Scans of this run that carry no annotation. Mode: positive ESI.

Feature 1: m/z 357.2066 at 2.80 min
strong (>30%): 357.2060
medium (5-30%): 339.2064 225.1338 209.0886 205.1262 196.0912 183.1140 181.0937 179.1058 177.1259 166.0862 149.0915 145.1002 145.0596 143.0819 135.1165 120.0839 107.0864 105.0684 91.0541
weak (<5%): 121.0214 111.0432

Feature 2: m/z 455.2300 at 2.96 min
strong (>30%): 127.1101 111.1152
medium (5-30%): 453.3051 452.3067 325.0914 309.0993 307.0904 129.1261 128.1121 109.1017
weak (<5%): 437.5099

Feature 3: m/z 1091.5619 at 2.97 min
strong (>30%): 599.4065 423.3607
medium (5-30%): 601.4011 600.4033 581.3841 573.4318 555.4073 446.1550 441.3599 424.3750 405.3474 339.0887 255.0873 203.1811 178.0417 177.1602 163.1460 163.0594 159.0293 147.1184 141.0144 119.0848

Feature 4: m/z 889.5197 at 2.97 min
strong (>30%): 889.5113 588.3686 302.1489 277.1546 227.1741 199.1806
medium (5-30%): 815.4047 589.3755 553.5809 515.2263 497.1790 475.2981 470.2225 444.2840 425.3138 326.2515 301.0634 299.0671 250.1657 213.1615 201.1187 86.0978

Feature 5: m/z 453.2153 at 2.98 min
strong (>30%): 127.1099
medium (5-30%): 130.1309 129.1255 128.1147 111.1133 109.1003
weak (<5%): 325.0919 320.7540 309.1049 224.1242

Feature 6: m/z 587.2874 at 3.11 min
strong (>30%): 587.2882 465.2263 464.2191 346.1928 333.1845
medium (5-30%): 466.2277 407.2177 406.2130 392.1978 348.2104 347.1975 334.1870 331.1703 318.1612 317.1479 316.1497 303.1342 302.1325 299.1418 224.1319 211.1207
weak (<5%): 332.1757

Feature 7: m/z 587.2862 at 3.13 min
strong (>30%): 587.2879 465.2280 464.2189 348.2053 346.1914 333.1854 330.1622
medium (5-30%): 463.2132 406.2184 405.2078 392.2068 361.2142 344.1647 343.1649 334.1929 328.1451 318.1647 316.1406 302.1255 300.1567 211.1251 196.1050

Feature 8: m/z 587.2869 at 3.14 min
strong (>30%): 587.2881 463.2089 462.2030 404.1997 344.1748 331.1682 316.1446
medium (5-30%): 465.2252 464.2126 403.1838 390.1807 360.2077 346.1921 345.1794 332.1678 330.1598 329.1518 328.1434 315.1395 314.1254 301.1223 297.1258

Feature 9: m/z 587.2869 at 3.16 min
strong (>30%): 587.2884 463.2101 462.2024
medium (5-30%): 465.2191 464.2154 419.2196 405.2023 404.1999 360.2061 346.1928 345.1819 344.1780 331.1663 328.1447 316.1414
weak (<5%): 403.1913 390.1813 343.1670 330.1559 329.1514 301.1278 297.1223

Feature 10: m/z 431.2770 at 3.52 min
strong (>30%): 431.2798
medium (5-30%): 355.2575 313.2453 219.1337 168.0965 131.0846
weak (<5%): 411.3587 411.2318 393.1644 357.1782 356.2959 343.1195 338.1522 330.2315 289.1227 286.1686 283.0790 275.1241 239.1760 232.2054 226.1642 179.0847

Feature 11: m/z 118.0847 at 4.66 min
strong (>30%): 118.0863
medium (5-30%): 94.9413

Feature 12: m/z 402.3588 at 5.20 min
strong (>30%): 402.3585 283.2640
medium (5-30%): 284.2697

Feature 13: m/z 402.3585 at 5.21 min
strong (>30%): 402.3589 283.2633
medium (5-30%): 284.2658

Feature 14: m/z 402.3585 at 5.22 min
strong (>30%): 402.3582 283.2632
medium (5-30%): 284.2635

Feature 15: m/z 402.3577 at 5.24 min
strong (>30%): 402.3585 283.2626
medium (5-30%): 284.2665
weak (<5%): 400.3406

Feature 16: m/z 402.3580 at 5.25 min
strong (>30%): 402.3585 283.2639
medium (5-30%): 400.3409 284.2664

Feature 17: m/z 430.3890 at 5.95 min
strong (>30%): 430.3894 311.2931
medium (5-30%): 312.2969

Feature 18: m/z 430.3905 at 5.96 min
strong (>30%): 430.3897 311.2950
medium (5-30%): 312.2984

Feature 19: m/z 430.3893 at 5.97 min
strong (>30%): 430.3895 311.2946
medium (5-30%): 312.2977

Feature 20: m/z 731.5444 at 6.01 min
strong (>30%): 377.2656 374.2571
medium (5-30%): 378.2686 375.2598 374.7623 337.2078

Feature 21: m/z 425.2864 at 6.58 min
strong (>30%): 425.2863
medium (5-30%): 363.1853 120.0802
weak (<5%): 383.2544 281.0699 233.0975

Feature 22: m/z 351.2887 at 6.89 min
strong (>30%): 351.2881
medium (5-30%): 349.2713 185.0799 173.0175 163.0614 131.0361 124.0606
weak (<5%): 333.2808

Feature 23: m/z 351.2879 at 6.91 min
strong (>30%): 351.2914
medium (5-30%): 349.2759 349.1638 346.1833 327.9006 215.1030 137.0466

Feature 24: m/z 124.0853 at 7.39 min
strong (>30%): 124.0860
medium (5-30%): 123.0928
weak (<5%): 124.3181 123.9355

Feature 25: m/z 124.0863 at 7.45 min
strong (>30%): 124.0859
medium (5-30%): 123.0888
weak (<5%): 124.0375 123.8792

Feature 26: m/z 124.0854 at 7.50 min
strong (>30%): 124.0858
medium (5-30%): 88.9984 83.0611
weak (<5%): 97.0098

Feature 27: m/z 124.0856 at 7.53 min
strong (>30%): 124.0864
medium (5-30%): 107.0560

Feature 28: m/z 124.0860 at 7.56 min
strong (>30%): 124.0852
weak (<5%): 96.9530

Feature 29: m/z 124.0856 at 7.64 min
strong (>30%): 124.0846
medium (5-30%): 116.9674 83.0597

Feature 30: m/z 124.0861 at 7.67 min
strong (>30%): 124.0855
medium (5-30%): 106.0688

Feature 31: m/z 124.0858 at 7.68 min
strong (>30%): 124.0859
medium (5-30%): 81.0442

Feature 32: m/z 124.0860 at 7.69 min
strong (>30%): 124.0851
medium (5-30%): 107.0636

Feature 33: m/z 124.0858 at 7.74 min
strong (>30%): 124.0861
medium (5-30%): 107.0609

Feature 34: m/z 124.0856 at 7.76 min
strong (>30%): 124.0859
medium (5-30%): 107.0586

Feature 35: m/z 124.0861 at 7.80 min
strong (>30%): 124.0849
medium (5-30%): 83.0580

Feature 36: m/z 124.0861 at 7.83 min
strong (>30%): 124.0866
medium (5-30%): 83.0583

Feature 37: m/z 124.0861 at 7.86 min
strong (>30%): 124.0849
medium (5-30%): 124.0380 123.0917
weak (<5%): 123.9633

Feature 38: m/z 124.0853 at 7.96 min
strong (>30%): 124.0862
medium (5-30%): 100.9472

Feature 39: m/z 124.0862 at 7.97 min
strong (>30%): 124.0855
medium (5-30%): 124.0278 123.9566 123.0913

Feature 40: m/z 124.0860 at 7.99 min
strong (>30%): 124.0854
medium (5-30%): 107.0579

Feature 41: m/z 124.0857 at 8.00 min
strong (>30%): 124.0858
medium (5-30%): 84.0441 83.0585

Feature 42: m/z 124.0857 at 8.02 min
strong (>30%): 124.0858
medium (5-30%): 108.0621 107.0591
weak (<5%): 84.0426

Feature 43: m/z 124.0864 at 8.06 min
strong (>30%): 124.0850
medium (5-30%): 83.0582

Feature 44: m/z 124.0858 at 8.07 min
strong (>30%): 124.0856
weak (<5%): 107.0571

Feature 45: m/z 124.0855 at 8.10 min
strong (>30%): 124.0854
medium (5-30%): 123.0890

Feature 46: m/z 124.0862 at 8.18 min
strong (>30%): 124.0852
weak (<5%): 83.0608

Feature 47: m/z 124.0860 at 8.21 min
strong (>30%): 124.0855
weak (<5%): 98.0568

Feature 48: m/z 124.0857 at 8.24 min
strong (>30%): 124.0859
weak (<5%): 83.0588

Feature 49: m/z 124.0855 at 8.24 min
strong (>30%): 124.0858
medium (5-30%): 83.0590

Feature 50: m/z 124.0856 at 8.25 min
strong (>30%): 124.0862
weak (<5%): 84.0492 83.0556

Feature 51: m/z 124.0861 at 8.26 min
strong (>30%): 124.0856
medium (5-30%): 107.0462

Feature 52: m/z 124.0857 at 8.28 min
strong (>30%): 124.0861
medium (5-30%): 83.0589

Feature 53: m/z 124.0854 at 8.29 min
strong (>30%): 124.0858
medium (5-30%): 123.0891

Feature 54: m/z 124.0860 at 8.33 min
strong (>30%): 124.0865
medium (5-30%): 124.0356 123.9652 123.0545

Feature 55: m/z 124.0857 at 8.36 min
strong (>30%): 124.0865
weak (<5%): 83.0574

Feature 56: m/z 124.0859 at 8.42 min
strong (>30%): 124.0857
weak (<5%): 107.0578 83.0591

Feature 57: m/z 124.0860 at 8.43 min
strong (>30%): 124.0862 123.0904
weak (<5%): 124.0344

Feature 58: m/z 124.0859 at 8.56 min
strong (>30%): 124.0862
medium (5-30%): 96.0801

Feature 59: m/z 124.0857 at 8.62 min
strong (>30%): 124.0866
weak (<5%): 106.0629 83.0575

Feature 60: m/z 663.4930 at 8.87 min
strong (>30%): 663.4939
medium (5-30%): 576.4650 421.2608
weak (<5%): 660.6318 620.0272 577.4784 494.9553 478.3586 450.8789 418.2754 391.2415 372.1809 295.2473 216.0060 215.9791 201.1151 183.1452 181.9593 177.1072 165.0853 128.0284 85.1221

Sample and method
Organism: Homo sapiens
Instrument: maXis
Study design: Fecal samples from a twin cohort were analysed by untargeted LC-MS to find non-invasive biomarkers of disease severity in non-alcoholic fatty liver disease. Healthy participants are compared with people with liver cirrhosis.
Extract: methanol-water (1:1)
Clinical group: liver cirrhosis
Method: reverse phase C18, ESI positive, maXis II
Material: feces
Data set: twin study
Keywords: fecal, NAFLD, twins
Repository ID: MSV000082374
